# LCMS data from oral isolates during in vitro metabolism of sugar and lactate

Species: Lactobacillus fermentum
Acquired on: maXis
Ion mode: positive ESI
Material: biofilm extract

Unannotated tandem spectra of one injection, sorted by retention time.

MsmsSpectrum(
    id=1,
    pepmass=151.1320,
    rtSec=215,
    x=[151.1310,149.0692,146.9973,136.1077,135.1049,134.0983,132.0070,122.0915,121.0876,120.0795,115.0514,109.0875,108.0776,90.9769],
    intensity=[0.38,0.09,0.06,0.18,1.00,0.46,0.07,0.06,0.07,0.12,0.06,0.07,0.06,0.06]
)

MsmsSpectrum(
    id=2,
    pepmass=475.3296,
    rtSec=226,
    x=[475.3239,451.1986,422.9392,397.0594,390.0517,373.3644,372.0351,339.9974,316.1171,283.0040,276.8574,272.0078,252.0604,177.0003],
    intensity=[1.00,0.07,0.06,0.06,0.15,0.06,0.06,0.06,0.07,0.07,0.08,0.07,0.07,0.06]
)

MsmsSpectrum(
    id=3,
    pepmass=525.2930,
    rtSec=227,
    x=[525.2862,446.0014,441.4905,414.0679,412.4254,407.0555,314.9505,292.9772,287.9300,286.9717,276.0302,260.9239,251.9498,245.1388],
    intensity=[1.00,0.04,0.04,0.04,0.04,0.04,0.05,0.05,0.04,0.05,0.05,0.05,0.04,0.04]
)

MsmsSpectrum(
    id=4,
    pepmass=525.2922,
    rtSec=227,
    x=[525.2855,521.7302,457.0087,435.3234,406.0764,397.0992,394.8972,383.4725,375.9338,347.9997,284.9929,282.1075,249.9447,223.9996],
    intensity=[1.00,0.07,0.07,0.08,0.07,0.07,0.08,0.09,0.07,0.08,0.08,0.07,0.09,0.07]
)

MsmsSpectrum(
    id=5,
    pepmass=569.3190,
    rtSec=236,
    x=[569.3123,547.9023,508.1148,495.0069,489.9941,476.0158,472.8470,472.5788,295.1475,246.9991,246.9616,234.8907,217.1896,198.8916],
    intensity=[1.00,0.05,0.04,0.04,0.04,0.04,0.04,0.05,0.04,0.06,0.06,0.04,0.04,0.04]
)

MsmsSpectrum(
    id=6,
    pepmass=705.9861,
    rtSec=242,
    x=[695.1953,646.0190,645.0090,644.0119,643.9091,572.6508,528.1548,482.9971,413.9870,365.1311,354.0026,267.0969,216.9725,167.0794],
    intensity=[0.12,0.14,0.21,1.00,0.15,0.13,0.12,0.16,0.16,0.15,0.13,0.17,0.16,0.12]
)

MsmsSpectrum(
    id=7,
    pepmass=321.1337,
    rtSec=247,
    x=[321.1299,296.2083,283.0309,270.8930,263.1598,253.0852,233.1582,233.1247,232.9668,219.0118,186.9706,160.0675,137.9863,107.0477],
    intensity=[1.00,0.09,0.15,0.11,0.09,0.09,0.09,0.11,0.12,0.09,0.14,0.10,0.10,0.09]
)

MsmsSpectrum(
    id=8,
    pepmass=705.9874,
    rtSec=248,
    x=[658.1219,645.0192,644.0136,642.1732,622.0231,602.0429,594.9277,518.0185,509.9243,457.4642,424.9841,414.0195,351.0060,225.9698],
    intensity=[0.17,0.27,1.00,0.16,0.21,0.16,0.16,0.24,0.17,0.19,0.17,0.17,0.19,0.17]
)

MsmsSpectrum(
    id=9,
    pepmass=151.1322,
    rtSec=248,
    x=[151.1326,149.0298,140.0419,137.1039,136.1068,135.1041,134.9409,134.0974,133.9325,132.0034,120.0852,116.1278,110.9783,106.0658],
    intensity=[0.26,0.05,0.05,0.05,0.17,1.00,0.06,0.46,0.05,0.08,0.11,0.06,0.11,0.06]
)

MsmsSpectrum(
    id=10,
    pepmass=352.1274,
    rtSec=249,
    x=[352.1254,350.3167,334.1115,324.1002,309.9975,309.0311,276.9404,259.0853,250.9306,200.9769,199.0826,173.1140,137.1297,132.0802],
    intensity=[1.00,0.07,0.09,0.07,0.07,0.07,0.07,0.10,0.07,0.07,0.07,0.07,0.07,0.07]
)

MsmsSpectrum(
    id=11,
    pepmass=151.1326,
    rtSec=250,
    x=[151.1318,136.1093,136.0854,135.1038,134.0958,132.0871,130.9870,128.9767,123.0281,120.0830,110.9745,106.0637,105.0618,93.0694],
    intensity=[0.46,0.09,0.07,1.00,0.40,0.07,0.06,0.06,0.08,0.13,0.15,0.08,0.08,0.09]
)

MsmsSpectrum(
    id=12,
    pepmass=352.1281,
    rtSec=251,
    x=[352.1233,335.1158,334.1129,299.0857,284.0833,246.0985,229.0768,204.0856,190.0364,189.0090,185.1004,172.1143,116.0530,114.0377],
    intensity=[1.00,0.03,0.05,0.02,0.03,0.04,0.03,0.05,0.02,0.02,0.03,0.16,0.13,0.03]
)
